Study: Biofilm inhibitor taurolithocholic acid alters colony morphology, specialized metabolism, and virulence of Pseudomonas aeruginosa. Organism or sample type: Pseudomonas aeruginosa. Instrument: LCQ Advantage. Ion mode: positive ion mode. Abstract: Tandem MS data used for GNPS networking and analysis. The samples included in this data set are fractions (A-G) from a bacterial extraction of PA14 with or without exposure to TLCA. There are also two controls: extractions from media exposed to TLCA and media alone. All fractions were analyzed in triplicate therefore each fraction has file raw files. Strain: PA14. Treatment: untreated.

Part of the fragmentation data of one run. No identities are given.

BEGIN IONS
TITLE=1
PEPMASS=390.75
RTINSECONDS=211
148.90 999
278.66 856
166.61 798
260.41 222
259.75 89
112.44 43
148.26 41
END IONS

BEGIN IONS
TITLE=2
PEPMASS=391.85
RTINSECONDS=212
148.92 999
278.68 893
166.66 473
260.35 395
278.08 95
112.35 61
258.95 42
END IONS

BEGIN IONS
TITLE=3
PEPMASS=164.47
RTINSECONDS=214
149.56 999
150.57 766
132.66 600
133.51 565
164.79 345
117.63 223
131.52 192
147.81 137
99.53 116
119.49 84
102.80 65
137.62 56
136.71 50
END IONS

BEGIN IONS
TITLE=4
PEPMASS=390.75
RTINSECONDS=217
148.86 999
278.68 860
166.64 538
260.45 144
277.99 52
259.82 46
END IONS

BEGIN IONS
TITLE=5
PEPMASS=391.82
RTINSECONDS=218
278.65 999
148.89 884
166.60 528
260.42 356
112.36 62
258.84 57
279.71 50
277.60 43
149.87 42
END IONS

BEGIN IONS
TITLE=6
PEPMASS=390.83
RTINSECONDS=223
148.87 999
278.70 592
166.65 460
260.33 181
277.86 78
END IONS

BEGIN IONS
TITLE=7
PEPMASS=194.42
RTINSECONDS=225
179.54 999
161.56 595
194.59 202
176.92 105
117.39 79
166.53 71
180.53 71
178.91 66
152.52 43
END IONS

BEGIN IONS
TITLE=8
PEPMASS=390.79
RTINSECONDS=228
148.86 999
278.63 658
166.61 508
260.36 164
END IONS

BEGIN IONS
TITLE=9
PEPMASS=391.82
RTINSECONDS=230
148.87 999
278.62 924
166.68 526
260.27 368
277.58 48
112.44 43
END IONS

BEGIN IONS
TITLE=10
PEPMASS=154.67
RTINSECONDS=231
136.73 999
140.49 832
154.82 382
126.74 173
108.78 156
98.77 117
112.68 95
82.70 95
94.54 87
135.69 73
83.79 65
122.66 55
END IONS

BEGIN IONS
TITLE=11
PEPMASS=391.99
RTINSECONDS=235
278.69 999
148.91 941
166.68 514
260.32 490
279.80 80
112.60 68
149.88 66
258.15 41
END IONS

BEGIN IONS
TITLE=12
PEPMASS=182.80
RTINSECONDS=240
154.64 999
182.59 144
126.66 117
END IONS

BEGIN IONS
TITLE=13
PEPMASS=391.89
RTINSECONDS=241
148.88 999
278.62 870
166.62 493
260.31 428
277.59 95
279.67 76
259.24 68
112.47 54
149.95 44
END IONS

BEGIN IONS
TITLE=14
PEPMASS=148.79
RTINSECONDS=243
116.55 999
134.45 659
148.75 216
130.65 128
129.69 46
86.70 41
END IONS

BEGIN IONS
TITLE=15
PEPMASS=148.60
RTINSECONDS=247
116.56 999
134.40 427
148.89 188
END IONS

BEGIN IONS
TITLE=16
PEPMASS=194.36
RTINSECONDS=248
179.52 999
161.60 677
175.82 118
176.50 116
165.75 64
182.90 45
END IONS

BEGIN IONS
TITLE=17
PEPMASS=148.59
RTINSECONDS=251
116.53 999
134.47 532
148.82 166
120.61 87
END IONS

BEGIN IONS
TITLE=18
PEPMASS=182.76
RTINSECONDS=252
154.62 999
182.77 109
126.65 105
END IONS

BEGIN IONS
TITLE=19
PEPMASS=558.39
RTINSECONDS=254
530.40 999
481.15 783
511.71 547
529.29 492
354.64 411
324.71 377
463.08 267
379.00 202
421.52 182
316.56 166
500.75 109
512.59 74
443.45 70
507.95 49
END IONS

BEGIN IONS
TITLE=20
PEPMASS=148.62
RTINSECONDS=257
116.57 999
134.43 481
148.76 130
129.58 44
END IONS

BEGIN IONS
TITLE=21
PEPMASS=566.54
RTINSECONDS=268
430.48 999
362.52 274
498.51 166
226.71 65
END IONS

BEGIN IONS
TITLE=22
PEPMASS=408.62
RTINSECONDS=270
340.50 999
397.88 418
408.83 343
226.50 314
272.31 218
194.39 213
332.79 205
372.14 194
395.40 170
158.59 80
END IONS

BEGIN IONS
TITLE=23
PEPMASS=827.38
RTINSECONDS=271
622.37 999
758.21 437
780.29 422
554.42 409
690.48 398
486.32 235
566.62 120
676.60 74
609.22 67
775.34 58
623.65 45
END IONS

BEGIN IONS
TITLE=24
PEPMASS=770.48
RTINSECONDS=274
634.36 999
498.47 851
566.35 725
702.39 636
430.68 521
362.51 196
641.38 112
717.86 56
END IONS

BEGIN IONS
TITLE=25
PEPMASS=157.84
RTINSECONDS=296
111.76 999
120.07 234
138.76 82
112.41 77
124.66 59
118.66 53
157.97 47
93.56 44
END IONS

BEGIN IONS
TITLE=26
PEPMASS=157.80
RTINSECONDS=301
111.78 999
120.20 257
138.78 65
157.83 49
126.78 45
END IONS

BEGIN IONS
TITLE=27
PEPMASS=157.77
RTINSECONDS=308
111.79 999
120.34 650
157.91 375
138.73 359
142.35 108
124.83 102
127.69 99
112.74 75
105.61 73
140.62 62
120.95 43
129.18 43
END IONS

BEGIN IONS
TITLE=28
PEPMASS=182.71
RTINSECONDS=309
154.65 999
182.65 177
126.63 125
164.72 50
END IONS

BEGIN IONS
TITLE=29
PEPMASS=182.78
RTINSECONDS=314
154.61 999
126.61 121
182.77 103
END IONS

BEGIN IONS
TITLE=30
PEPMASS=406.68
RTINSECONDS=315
214.81 999
369.86 353
370.82 303
346.68 250
363.07 156
314.85 143
243.72 133
261.52 118
388.81 53
END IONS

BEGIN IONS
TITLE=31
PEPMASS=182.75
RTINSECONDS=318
154.63 999
182.69 140
126.77 124
END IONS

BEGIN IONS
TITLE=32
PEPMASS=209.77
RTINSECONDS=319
192.67 999
191.73 252
END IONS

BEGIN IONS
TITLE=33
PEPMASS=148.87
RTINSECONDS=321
148.87 999
116.70 342
120.82 245
131.94 151
134.53 142
87.76 134
121.62 114
129.76 103
72.69 78
115.97 58
89.19 51
118.55 31
END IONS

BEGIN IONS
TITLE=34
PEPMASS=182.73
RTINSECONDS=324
154.66 999
126.67 115
182.72 109
END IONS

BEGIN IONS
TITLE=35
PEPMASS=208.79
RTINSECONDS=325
191.72 999
190.87 876
172.68 440
208.81 356
148.94 155
134.55 144
181.18 112
164.63 104
162.06 58
END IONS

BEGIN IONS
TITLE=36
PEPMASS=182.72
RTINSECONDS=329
154.68 999
182.76 145
126.64 143
END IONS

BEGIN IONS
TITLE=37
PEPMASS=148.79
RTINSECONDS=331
148.88 999
134.35 530
120.77 439
129.67 407
116.67 402
130.65 148
102.58 90
104.81 51
120.12 37
END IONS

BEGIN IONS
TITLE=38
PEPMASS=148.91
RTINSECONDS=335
116.52 999
148.79 847
134.54 323
130.52 216
84.50 108
92.56 101
72.83 94
END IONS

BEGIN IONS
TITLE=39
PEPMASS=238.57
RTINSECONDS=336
207.38 999
162.60 707
189.47 539
206.77 428
201.27 348
176.50 257
177.78 254
190.46 182
238.62 142
205.48 127
192.82 122
208.35 103
163.44 87
218.71 81
187.55 77
179.05 75
154.51 74
194.46 70
220.56 64
END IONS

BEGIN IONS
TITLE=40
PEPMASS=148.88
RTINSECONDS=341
134.50 999
148.97 872
116.50 858
129.73 232
133.86 205
107.82 134
130.50 127
131.76 117
138.77 66
124.31 62
101.23 60
147.21 56
146.08 55
127.55 54
119.82 45
END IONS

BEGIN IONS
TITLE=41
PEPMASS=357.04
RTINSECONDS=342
246.47 999
339.06 988
339.92 730
146.88 712
356.87 500
243.88 478
288.36 472
302.39 467
326.89 339
210.74 299
268.01 267
321.53 226
282.45 217
286.66 180
346.36 156
314.03 139
160.78 130
129.82 128
169.63 101
END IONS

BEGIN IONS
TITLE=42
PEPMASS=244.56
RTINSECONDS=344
180.89 999
226.65 488
164.57 67
197.51 65
178.60 64
225.30 56
END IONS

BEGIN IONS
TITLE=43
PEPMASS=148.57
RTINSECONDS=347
116.46 999
130.25 957
148.70 869
134.41 772
128.60 248
120.76 221
138.50 166
101.40 124
104.68 114
118.25 92
136.59 78
130.86 47
END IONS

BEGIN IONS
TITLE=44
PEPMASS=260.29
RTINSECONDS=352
206.93 999
245.60 611
222.77 559
241.62 545
183.30 507
260.21 490
230.93 397
168.54 379
176.81 322
232.83 315
205.15 244
223.71 244
228.80 188
242.85 186
141.86 182
252.22 178
216.72 134
180.29 109
231.82 104
END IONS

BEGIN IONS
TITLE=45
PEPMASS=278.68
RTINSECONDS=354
204.53 999
166.63 747
148.67 576
232.77 399
278.88 348
259.54 299
246.64 282
241.14 200
203.83 155
261.81 145
255.93 110
269.20 107
216.81 102
270.48 101
263.98 95
140.62 86
242.75 48
END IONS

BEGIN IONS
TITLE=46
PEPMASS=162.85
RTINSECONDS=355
162.87 999
144.88 607
106.67 464
118.59 151
106.02 149
130.52 146
148.80 133
149.63 87
143.82 86
111.78 64
133.65 53
100.31 43
END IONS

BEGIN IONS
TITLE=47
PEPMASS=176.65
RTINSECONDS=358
130.75 999
176.87 505
148.49 353
176.26 311
158.62 167
157.33 75
130.09 61
165.52 59
112.94 51
END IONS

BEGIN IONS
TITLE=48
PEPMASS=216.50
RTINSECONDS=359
198.47 999
216.86 600
165.91 157
142.71 121
203.46 120
172.56 105
160.67 80
184.17 76
180.46 54
END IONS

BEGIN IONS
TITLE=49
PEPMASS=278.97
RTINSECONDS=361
204.50 999
166.63 586
148.93 447
233.31 284
250.66 200
110.50 156
242.60 144
241.77 143
222.55 132
219.30 106
240.92 97
160.85 50
210.60 42
END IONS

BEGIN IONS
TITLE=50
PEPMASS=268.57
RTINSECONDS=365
176.60 999
222.67 394
250.52 233
135.64 163
208.44 154
232.73 143
194.25 129
235.72 116
192.94 84
156.78 60
268.69 58
182.83 53
234.71 49
238.67 45
221.21 42
END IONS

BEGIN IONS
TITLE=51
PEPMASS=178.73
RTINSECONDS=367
150.57 999
178.74 534
164.50 469
163.46 414
146.49 375
72.72 369
149.05 335
104.80 285
134.72 263
174.62 162
136.93 114
161.81 54
END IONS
